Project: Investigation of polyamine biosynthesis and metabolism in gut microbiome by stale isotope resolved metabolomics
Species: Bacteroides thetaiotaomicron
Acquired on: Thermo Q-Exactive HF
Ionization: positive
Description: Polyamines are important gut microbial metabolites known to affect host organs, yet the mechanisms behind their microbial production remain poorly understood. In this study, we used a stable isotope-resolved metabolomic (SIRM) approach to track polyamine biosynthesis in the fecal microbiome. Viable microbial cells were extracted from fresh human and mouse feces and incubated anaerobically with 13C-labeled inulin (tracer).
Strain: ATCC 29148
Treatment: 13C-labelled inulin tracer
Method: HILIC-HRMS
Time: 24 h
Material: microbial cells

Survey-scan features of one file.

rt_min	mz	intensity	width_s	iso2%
4.45	332.1812	1.4e6	27	-
4.45	301.1503	1.2e6	28	-
4.45	228.0978	1.2e6	18	-
4.45	200.1028	1.2e6	14	-
4.45	186.0873	1.1e6	17	-
4.45	115.0868	1.0e6	24	-
4.45	467.3841	8.1e5	19	-
4.45	207.0876	8.0e5	14	-
4.45	171.0763	8.0e5	19	-
4.45	190.1073	7.3e5	29	-
4.45	166.2356	5.5e5	5	-
4.45	389.2026	5.1e5	41	-
4.45	221.0916	4.6e5	19	-
4.45	367.1710	4.5e5	19	-
4.45	408.1545	4.3e5	20	-
4.45	396.1760	3.7e5	18	-
4.45	304.8728	3.7e5	9	-
4.45	358.3675	3.0e5	7	-
4.45	228.0323	2.9e5	10	-
4.45	441.2339	2.7e5	19	-
4.45	469.2039	2.7e5	15	-
4.46	162.0760	1.6e6	18	-
4.46	221.1131	1.5e6	24	-
4.46	312.1108	1.0e6	29	-
4.46	189.0869	7.5e5	23	-
4.46	165.9393	5.4e5	5	-
4.46	352.1499	4.8e5	25	-
4.46	730.3586	4.3e5	30	-
4.46	327.1548	4.2e5	19	-
4.46	372.1759	4.0e5	15	-
4.46	419.2131	3.3e5	24	-
4.48	259.0924	2.7e6	15	-
4.48	243.0975	4.4e5	25	-
4.48	468.3874	2.7e5	13	-
4.49	267.1086	1.9e6	23	-
4.49	414.1979	3.7e5	18	-
4.51	129.0659	7.1e5	14	-
4.51	288.1188	3.1e5	19	-
4.52	84.0449	8.1e5	18	-
4.54	187.0713	1.2e6	20	-
